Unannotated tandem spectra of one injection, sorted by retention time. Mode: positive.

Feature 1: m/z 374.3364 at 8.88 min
{"ions": [[100.049, 89], [134.063, 134], [153.096, 118], [156.195, 316], [163.164, 127], [187.107, 125], [199.218, 173], [214.088, 121], [218.256, 244], [230.212, 495], [243.100, 170], [247.049, 269], [248.245, 101], [256.137, 151], [276.213, 168], [293.321, 271], [294.238, 88], [314.078, 162], [316.107, 107], [328.275, 221], [330.317, 308], [331.950, 117], [338.257, 311], [342.236, 306], [344.018, 136], [346.227, 84], [356.186, 999], [357.231, 311]]}

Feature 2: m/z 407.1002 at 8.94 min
{"ions": [[351.028, 999], [352.003, 34], [389.262, 63]]}

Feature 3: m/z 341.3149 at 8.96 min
{"ions": [[133.070, 81], [137.073, 76], [153.075, 35], [155.187, 63], [168.137, 75], [176.060, 98], [194.072, 107], [209.028, 51], [212.249, 59], [225.110, 37], [230.115, 74], [257.902, 105], [261.191, 56], [267.308, 74], [269.178, 96], [278.178, 92], [283.106, 49], [285.174, 193], [295.202, 312], [295.963, 126], [297.045, 56], [303.017, 92], [305.290, 78], [309.364, 38], [313.270, 54], [323.194, 999], [324.285, 496], [324.951, 40]]}

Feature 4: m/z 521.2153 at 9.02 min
{"ions": [[298.163, 36], [334.252, 38], [339.332, 38], [387.339, 41], [388.283, 46], [392.265, 40], [409.195, 95], [423.288, 49], [433.210, 37], [435.974, 80], [445.669, 60], [457.348, 42], [458.458, 42], [459.331, 65], [461.048, 61], [463.412, 562], [465.152, 111], [476.259, 82], [477.007, 74], [477.877, 38], [485.280, 136], [486.245, 117], [489.326, 81], [494.950, 62], [503.284, 999], [504.309, 682], [505.229, 88], [512.698, 197]]}

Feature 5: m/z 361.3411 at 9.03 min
{"ions": [[121.102, 161], [128.954, 230], [144.927, 201], [146.116, 114], [153.104, 152], [199.990, 146], [214.006, 999], [221.191, 132], [263.237, 248], [280.264, 267], [291.890, 136], [298.276, 269], [311.221, 167], [329.232, 844], [341.224, 185], [343.272, 785], [344.225, 169], [344.265, 125], [359.235, 311]]}

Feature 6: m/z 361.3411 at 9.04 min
{"ions": [[142.058, 53], [190.040, 91], [203.110, 65], [205.093, 52], [209.073, 92], [213.893, 244], [235.223, 113], [237.115, 112], [248.231, 76], [254.276, 76], [260.091, 84], [262.097, 80], [275.135, 116], [279.118, 145], [280.149, 164], [297.262, 113], [299.117, 68], [300.980, 100], [315.323, 174], [316.297, 973], [317.091, 131], [326.351, 85], [329.164, 418], [329.784, 111], [333.014, 75], [343.269, 999], [344.286, 141], [358.324, 63]]}

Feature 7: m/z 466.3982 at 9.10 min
{"ions": [[171.149, 42], [281.240, 999], [295.290, 34], [310.225, 313], [448.371, 178], [449.397, 77]]}

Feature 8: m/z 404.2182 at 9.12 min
{"ions": [[109.121, 54], [155.021, 70], [163.963, 101], [167.111, 59], [171.011, 57], [195.114, 103], [197.171, 135], [204.050, 50], [229.010, 53], [252.169, 68], [253.179, 84], [255.181, 62], [257.258, 53], [263.158, 61], [276.115, 80], [319.007, 56], [320.996, 90], [330.184, 173], [341.181, 126], [344.188, 120], [345.872, 192], [347.219, 120], [358.327, 113], [359.299, 455], [369.213, 118], [372.159, 268], [386.293, 999], [387.253, 122]]}

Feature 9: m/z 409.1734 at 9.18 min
{"ions": [[219.069, 33], [224.159, 36], [326.227, 39], [343.131, 32], [345.110, 40], [348.190, 89], [351.703, 51], [353.027, 202], [353.958, 89], [357.228, 55], [365.117, 47], [374.309, 290], [376.113, 35], [377.209, 117], [390.452, 161], [391.287, 999], [392.356, 400]]}

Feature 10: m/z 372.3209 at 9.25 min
{"ions": [[112.137, 74], [129.026, 292], [146.992, 237], [147.953, 72], [227.257, 231], [241.144, 266], [242.073, 189], [255.310, 72], [258.291, 86], [259.208, 398], [260.165, 874], [262.977, 61], [269.308, 155], [283.157, 111], [294.696, 154], [295.370, 156], [300.233, 61], [309.182, 947], [312.097, 299], [315.005, 81], [327.137, 937], [329.902, 123], [336.080, 624], [336.949, 136], [340.165, 217], [354.142, 999], [355.233, 512], [356.134, 993]]}

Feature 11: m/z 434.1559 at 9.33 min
{"ions": [[159.085, 31], [215.094, 34], [216.074, 87], [223.040, 48], [223.962, 65], [244.906, 139], [245.918, 43], [279.087, 124], [280.057, 321], [320.963, 257], [321.925, 329], [322.859, 83], [336.063, 43], [377.075, 301], [378.057, 999], [388.198, 89], [389.154, 454], [416.270, 63]]}

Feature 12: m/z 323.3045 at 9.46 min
{"ions": [[235.092, 52], [261.250, 43], [277.159, 39], [278.231, 999], [291.215, 91], [305.168, 635], [306.169, 120]]}

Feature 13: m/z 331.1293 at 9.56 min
{"ions": [[83.063, 83], [174.969, 659], [181.037, 53], [226.986, 94], [231.006, 436], [275.005, 999], [313.201, 43]]}

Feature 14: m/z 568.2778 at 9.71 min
{"ions": [[383.224, 54], [483.039, 44], [495.277, 999], [496.262, 45], [508.709, 61], [509.425, 44], [510.296, 107], [522.707, 42], [523.549, 37], [536.589, 42], [549.468, 33], [550.339, 259], [551.437, 71]]}

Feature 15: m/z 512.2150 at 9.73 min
{"ions": [[184.111, 127], [199.123, 99], [294.112, 56], [325.257, 62], [338.271, 64], [365.217, 66], [372.066, 81], [394.000, 47], [411.103, 55], [417.184, 69], [427.205, 93], [430.887, 60], [435.454, 76], [436.397, 444], [447.028, 65], [449.335, 157], [454.374, 347], [465.522, 87], [466.223, 127], [467.266, 417], [468.104, 46], [469.341, 109], [470.153, 83], [475.968, 99], [477.412, 75], [480.402, 138], [494.328, 999], [495.402, 506]]}

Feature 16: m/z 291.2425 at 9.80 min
{"ions": [[151.138, 55], [158.965, 60], [170.059, 120], [204.122, 74], [206.065, 706], [208.069, 443], [217.054, 33], [221.195, 48], [231.217, 54], [235.013, 61], [245.301, 69], [247.279, 42], [259.250, 65], [273.178, 306], [274.110, 999]]}

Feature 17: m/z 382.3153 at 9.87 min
{"ions": [[103.075, 999], [128.953, 126], [130.865, 49], [203.054, 57], [214.008, 82], [240.206, 113], [245.803, 65], [295.275, 121], [364.332, 444], [380.449, 54]]}

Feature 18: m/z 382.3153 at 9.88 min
{"ions": [[101.064, 34], [103.017, 999], [175.084, 435], [225.191, 56], [226.978, 30], [236.112, 104], [240.241, 60], [241.192, 30], [252.272, 32], [254.076, 50], [259.148, 34], [267.043, 59], [282.217, 50], [295.314, 43], [301.222, 86], [305.272, 48], [307.244, 36], [311.055, 44], [322.267, 35], [324.232, 43], [335.039, 53], [337.275, 220], [338.134, 84], [341.093, 44], [350.353, 95], [354.258, 31], [364.335, 699], [365.247, 219]]}

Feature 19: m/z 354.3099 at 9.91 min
{"ions": [[103.031, 999], [175.010, 885], [309.240, 33], [336.302, 109], [337.208, 512]]}

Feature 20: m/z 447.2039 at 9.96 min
{"ions": [[165.031, 23], [241.062, 11], [297.124, 23], [318.242, 7], [335.080, 7], [353.187, 235], [391.142, 143], [413.304, 22], [430.330, 28], [447.205, 999]]}

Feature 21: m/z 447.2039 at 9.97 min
{"ions": [[353.194, 688], [391.143, 999], [429.351, 54], [430.358, 292]]}

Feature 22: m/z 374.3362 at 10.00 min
{"ions": [[128.944, 85], [149.129, 94], [150.185, 94], [166.005, 75], [195.077, 95], [199.854, 100], [208.202, 89], [228.162, 94], [236.080, 79], [246.230, 86], [255.234, 215], [259.064, 89], [264.246, 97], [275.109, 152], [276.182, 739], [289.168, 93], [292.074, 81], [293.283, 386], [294.209, 95], [298.222, 84], [310.097, 83], [311.243, 275], [314.132, 152], [328.320, 156], [329.190, 425], [336.371, 453], [356.188, 999], [357.301, 369]]}

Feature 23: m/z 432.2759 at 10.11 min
{"ions": [[206.081, 54], [210.135, 74], [223.107, 47], [227.181, 48], [229.119, 78], [318.985, 32], [320.896, 132], [321.891, 57], [322.959, 62], [349.209, 429], [387.185, 54], [414.206, 39], [415.212, 999], [432.276, 444]]}

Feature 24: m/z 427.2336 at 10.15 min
{"ions": [[128.969, 156], [269.162, 999], [287.155, 251], [409.312, 75]]}

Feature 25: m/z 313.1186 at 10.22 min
{"ions": [[83.097, 363], [128.129, 42], [128.979, 85], [142.122, 69], [149.066, 114], [157.179, 42], [172.182, 95], [175.007, 302], [182.979, 88], [186.166, 80], [187.099, 38], [201.060, 49], [205.074, 336], [230.147, 65], [239.140, 146], [241.209, 78], [253.167, 95], [253.994, 45], [257.087, 999], [267.228, 94], [268.226, 48], [271.158, 51], [277.106, 46], [285.207, 39], [294.188, 49], [295.255, 793], [296.178, 507], [304.187, 46]]}

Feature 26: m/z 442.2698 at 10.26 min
{"ions": [[256.272, 134], [271.085, 172], [277.281, 133], [279.277, 200], [284.260, 116], [294.350, 168], [310.360, 134], [311.098, 204], [327.349, 116], [337.250, 348], [341.282, 435], [342.355, 315], [344.194, 185], [357.280, 368], [361.155, 222], [369.079, 234], [379.244, 302], [382.231, 520], [384.318, 188], [391.385, 158], [396.091, 154], [397.244, 659], [398.843, 154], [407.301, 135], [422.171, 118], [424.338, 999], [425.288, 640], [426.108, 197]]}

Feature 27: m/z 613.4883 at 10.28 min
{"ions": [[124.937, 68], [127.868, 33], [141.917, 34], [142.044, 32], [158.824, 35], [183.966, 34], [203.954, 31], [217.069, 39], [300.219, 64], [314.847, 36], [318.227, 225], [336.241, 36], [356.069, 79], [357.066, 116], [358.065, 129], [509.208, 134], [512.099, 38], [522.754, 34], [527.213, 999], [558.682, 43], [577.457, 157], [595.471, 45]]}

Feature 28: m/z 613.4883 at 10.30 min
{"ions": [[221.064, 39], [222.050, 61], [239.203, 62], [267.944, 62], [318.238, 182], [336.281, 32], [355.052, 173], [356.202, 469], [357.018, 449], [358.058, 341], [380.192, 32], [391.401, 34], [417.967, 31], [429.385, 44], [442.248, 50], [472.309, 32], [493.266, 30], [509.505, 38], [527.340, 419], [529.089, 41], [537.444, 76], [568.473, 62], [577.495, 619], [580.258, 87], [595.357, 999], [596.186, 267]]}

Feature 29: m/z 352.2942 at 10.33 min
{"ions": [[94.026, 68], [123.065, 78], [124.073, 35], [152.068, 194], [170.011, 41], [198.042, 88], [210.109, 60], [224.056, 30], [236.125, 71], [265.110, 32], [294.240, 40], [295.274, 989], [318.278, 47], [335.305, 999]]}

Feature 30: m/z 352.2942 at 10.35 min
{"ions": [[165.078, 53], [208.215, 62], [210.213, 81], [224.068, 50], [236.220, 92], [292.321, 40], [316.266, 56], [317.227, 46], [335.300, 999], [336.656, 79]]}

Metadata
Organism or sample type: Mus musculus
MS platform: LTQ Orbitrap Velos
This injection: strain: C57BL/6J; treatment: West Nile virus E218A mutant; method: LC-MS/MS lipidomics, positive mode, C18 150 mm; extract: MPLEx chloroform/methanol, lipid phase; material: brain cortex; time: 2 days
Project: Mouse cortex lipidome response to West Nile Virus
